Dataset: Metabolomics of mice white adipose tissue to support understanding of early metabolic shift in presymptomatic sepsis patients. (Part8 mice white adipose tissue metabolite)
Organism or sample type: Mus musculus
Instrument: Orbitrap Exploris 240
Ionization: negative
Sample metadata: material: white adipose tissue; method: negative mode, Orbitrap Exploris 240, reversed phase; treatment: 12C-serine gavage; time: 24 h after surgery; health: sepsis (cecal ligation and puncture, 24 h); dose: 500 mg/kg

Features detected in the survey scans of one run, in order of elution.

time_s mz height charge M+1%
248 265.890 8.2e4 - -
248 143.884 7.9e4 - -
248 224.921 2.8e4 - -
249 500.785 4.8e4 - -
249 267.887 3.2e4 - -
250 236.930 1.3e5 - -
250 133.907 1.3e5 - -
250 293.885 1.3e5 - -
250 189.871 1.2e5 - -
250 213.873 1.2e5 - -
250 252.916 1.2e5 - -
250 248.904 1.1e5 - -
250 91.912 9.4e4 - -
250 145.881 5.1e4 - -
250 463.793 4.7e4 - -
250 303.913 1.1e5 - -
250 123.878 9.8e4 - -
250 242.887 8.0e4 - -
250 122.894 5.7e4 - -
250 496.790 5.4e4 1 35
250 315.864 3.5e4 - -
250 191.867 2.7e4 - -
251 190.888 3.9e4 - -
251 181.907 2.8e4 - -
252 352.854 1.1e5 - -
252 125.899 6.7e4 - -
252 159.894 6.2e4 - -
252 156.895 5.4e4 - -
252 164.895 3.5e4 - -
252 93.909 3.4e4 - -
252 188.888 3.1e4 - -
252 342.824 3.0e4 - -
252 208.934 3.0e4 - -
252 646.687 2.8e4 - -
253 465.787 1.1e5 - -
253 162.893 1.0e5 - -
253 160.893 7.4e4 - -
253 656.715 1.2e5 1 33
253 98.907 4.9e4 - -
253 263.866 4.6e4 - -
253 161.894 3.9e4 - -
253 461.795 3.8e4 - -
253 654.720 3.6e4 - -
253 334.838 3.2e4 - -
253 210.884 2.9e4 - -
253 184.890 2.7e4 - -
254 102.934 8.0e4 - -
254 498.785 6.0e4 - -
254 309.856 5.0e4 - -
254 305.860 2.8e4 - -
257 232.930 1.4e5 - -
257 234.928 9.6e4 - -
257 380.886 4.0e4 - -
257 234.956 3.0e4 - -
258 257.914 8.5e4 - -
258 255.936 3.1e4 - -
258 261.942 4.9e4 - -
259 251.913 4.3e4 - -
259 241.884 4.2e4 - -
262 253.965 4.6e4 - -
263 455.787 3.7e4 - -
267 133.907 1.1e5 - -
267 240.872 5.4e4 - -
268 126.874 4.1e4 - -
268 295.882 4.1e4 - -
268 283.856 7.9e4 - -
268 157.863 4.9e4 - -
268 217.871 3.0e4 - -
269 285.853 5.4e4 - -
269 179.842 3.2e4 - -
269 216.871 2.7e4 - -
270 250.911 4.5e4 - -
270 191.020 4.0e4 - -
270 305.921 3.2e4 - -
271 193.944 7.6e4 - -
271 203.973 6.7e4 - -
271 219.009 6.2e4 - -
271 231.899 4.5e4 - -
271 260.940 3.6e4 - -
271 195.941 2.8e4 - -
273 248.925 1.4e5 - -
273 250.922 9.1e4 - -
273 296.957 6.2e4 - -
274 119.907 7.9e4 - -
274 85.947 7.3e4 - -
274 171.879 4.9e4 - -
274 157.863 4.4e4 - -
274 313.959 4.2e4 - -
274 99.926 3.9e4 - -
274 101.934 3.6e4 - -
274 115.921 3.3e4 - -
274 177.845 3.2e4 - -
274 130.936 3.0e4 - -
277 289.068 1.0e5 - -
277 306.058 9.9e4 - -
277 403.904 5.6e4 - -
277 405.901 5.4e4 - -
277 371.921 4.0e4 - -
281 133.907 8.2e4 - -
284 212.882 3.9e4 - -
287 255.822 8.7e4 - -
287 223.840 3.9e4 - -
287 137.036 3.4e4 - -
289 216.870 3.3e4 - -
289 115.921 2.7e4 - -
290 203.844 3.7e4 - -
290 255.861 3.0e4 - -
290 232.859 2.9e4 - -
291 257.819 8.6e4 - -
292 259.816 3.1e4 - -
292 225.916 2.7e4 - -
292 235.943 2.7e4 - -
292 267.848 4.3e4 - -
294 237.933 3.6e4 - -
294 247.885 2.7e4 - -
295 133.907 1.0e5 - -
297 599.718 3.3e4 - -
297 119.907 5.4e4 - -
299 476.093 6.7e4 - -
300 453.786 8.5e4 - -
300 237.934 6.1e4 - -
300 262.858 2.7e4 - -
301 494.790 9.0e4 1 25
301 227.905 5.6e4 - -
301 252.830 3.0e4 - -
301 486.787 2.8e4 - -
304 408.789 2.9e4 - -
304 360.071 5.1e4 - -
304 195.874 2.8e4 - -
306 231.871 9.9e4 - -
307 484.789 5.1e4 - -
307 128.871 2.7e4 - -
307 133.907 9.9e4 - -
307 102.934 7.3e4 - -
307 611.718 4.8e4 - -
307 119.907 4.5e4 - -
307 420.841 3.3e4 - -
307 216.870 3.2e4 - -
307 218.868 2.9e4 - -
307 724.702 2.9e4 - -
310 340.836 3.5e4 - -
310 273.065 2.7e4 - -
311 235.082 1.2e5 - -
312 185.884 4.3e4 - -
312 215.905 2.7e4 - -
314 157.899 6.4e4 - -
314 275.880 5.9e4 - -
315 197.808 1.3e5 - -
315 283.856 8.5e4 - -
315 230.843 6.8e4 - -
315 199.805 6.1e4 - -
315 285.853 5.0e4 - -
315 185.875 4.8e4 - -
315 159.897 3.8e4 - -
315 184.856 2.9e4 - -
315 265.851 7.4e4 - -
316 242.852 4.0e4 - -
317 173.926 1.3e5 - -
317 195.811 1.1e5 - -
317 123.878 1.1e5 - -
317 228.846 1.1e5 - -
317 119.907 9.7e4 - -
317 165.844 9.5e4 - -
317 279.906 6.4e4 - -
317 163.897 4.7e4 - -
317 203.844 4.7e4 - -
317 101.934 4.7e4 - -
317 121.905 3.7e4 - -
317 142.914 3.2e4 - -
317 134.895 3.1e4 - -
317 99.926 3.0e4 - -
317 234.856 2.8e4 - -
317 211.831 2.7e4 - -
318 228.897 2.8e4 - -
319 375.843 4.1e4 - -
319 191.932 2.7e4 - -
320 173.876 3.9e4 - -
321 285.909 4.2e4 - -
322 168.836 8.0e4 - -
322 131.035 5.6e4 - -
323 320.886 7.7e4 - -
323 298.835 4.6e4 - -
323 178.880 4.4e4 - -
323 466.817 3.7e4 - -
323 265.877 3.2e4 - -
323 328.828 7.3e4 - -
323 224.895 6.1e4 - -
323 554.720 5.6e4 - -
323 476.776 5.5e4 - -
323 556.719 4.2e4 - -
324 234.924 5.1e4 - -
324 533.775 4.8e4 - -
324 534.780 3.0e4 - -
325 289.934 4.4e4 - -
325 219.951 3.2e4 - -
325 193.877 8.4e4 - -
325 248.887 8.2e4 - -
325 482.790 8.2e4 - -
325 316.801 7.8e4 - -
325 203.906 6.0e4 - -
